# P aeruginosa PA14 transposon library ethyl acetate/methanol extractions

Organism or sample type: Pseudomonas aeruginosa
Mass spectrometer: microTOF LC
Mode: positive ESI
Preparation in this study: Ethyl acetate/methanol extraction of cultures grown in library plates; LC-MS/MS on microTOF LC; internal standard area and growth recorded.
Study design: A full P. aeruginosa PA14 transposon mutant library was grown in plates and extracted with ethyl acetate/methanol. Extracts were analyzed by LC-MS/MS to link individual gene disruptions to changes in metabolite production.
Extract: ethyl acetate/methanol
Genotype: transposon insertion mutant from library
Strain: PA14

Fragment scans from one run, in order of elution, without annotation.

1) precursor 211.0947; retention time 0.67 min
128.054|181
131.058|133
133.072|181
141.056|157
155.084|91
166.048|62
168.068|1000
169.071|295
181.080|100
182.094|100
183.091|424
184.091|91
196.065|743
197.066|352
209.135|105

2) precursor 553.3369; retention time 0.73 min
70.067|74
130.053|108
147.083|91
169.130|68
180.078|74
183.149|116
185.117|91
203.102|91
211.144|420
212.107|227
229.154|68
231.088|82
234.122|71
244.131|1000
245.128|153
262.063|82
310.219|74
324.240|82
325.179|68
326.189|159
378.122|68
379.238|80

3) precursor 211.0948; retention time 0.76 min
98.043|119
110.073|68
126.050|71
137.102|88
141.102|93
151.039|68
168.068|1000
169.071|136
181.071|68
182.085|82
183.093|255
196.066|238
197.061|62

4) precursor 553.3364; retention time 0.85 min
147.076|182
183.151|223
203.108|83
209.099|107
211.139|92
213.119|71
220.089|74
227.073|80
229.150|173
244.133|1000
245.123|74
266.092|92
296.153|80
309.142|116
317.140|80
325.182|107
326.198|83
339.122|116
390.052|80
393.181|113
418.188|95
439.185|86

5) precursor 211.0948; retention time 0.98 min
110.094|93
144.038|124
168.070|1000
169.071|151
181.089|55
182.085|85
183.101|121
196.065|198
197.060|115
198.068|69

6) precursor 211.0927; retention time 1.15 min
70.067|64
150.045|45
154.062|71
156.078|64
168.068|1000
169.067|75
183.093|289
196.062|358
197.076|54
198.077|75
204.051|64

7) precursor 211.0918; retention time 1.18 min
84.960|89
98.062|132
112.069|71
114.089|121
118.009|136
138.127|132
162.035|104
168.068|946
169.075|89
181.063|89
182.077|146
183.090|407
184.099|107
193.079|125
196.064|714
197.073|114
200.046|143
211.088|1000

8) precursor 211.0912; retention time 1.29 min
70.067|54
84.960|88
116.071|82
151.996|103
152.051|77
153.066|77
167.063|85
168.068|1000
169.074|186
169.810|54
182.085|144
183.003|39
183.090|294
192.067|129
196.065|531
197.067|201
201.066|62

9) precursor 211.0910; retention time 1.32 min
86.092|43
111.025|52
114.047|47
129.044|52
130.067|50
142.057|36
143.062|122
144.062|63
151.023|47
153.058|47
167.055|77
168.069|1000
169.071|196
181.075|45
182.083|74
183.091|449
184.094|52
194.122|38
196.064|514
197.069|104

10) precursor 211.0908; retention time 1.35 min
98.062|56
105.049|45
140.045|76
154.076|117
160.053|96
168.068|1000
169.073|148
182.091|52
183.088|359
184.080|52
192.067|52
194.068|61
196.063|603
197.068|233

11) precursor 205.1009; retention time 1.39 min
91.056|101
115.057|279
116.062|101
117.059|264
118.066|545
127.049|56
130.066|235
131.081|55
132.082|139
133.084|81
142.066|227
143.072|696
143.154|43
144.083|209
145.074|80
146.061|1000
147.065|85
155.061|63
159.090|196
170.065|148
171.070|139
188.072|138

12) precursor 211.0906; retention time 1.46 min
116.051|35
118.057|49
129.037|37
138.128|75
140.051|35
142.058|42
153.066|38
155.084|28
156.077|48
167.063|99
168.068|981
169.069|200
181.070|78
182.090|63
183.096|416
184.096|63
192.080|42
196.066|333
197.066|168
198.076|44
207.148|52
211.087|1000
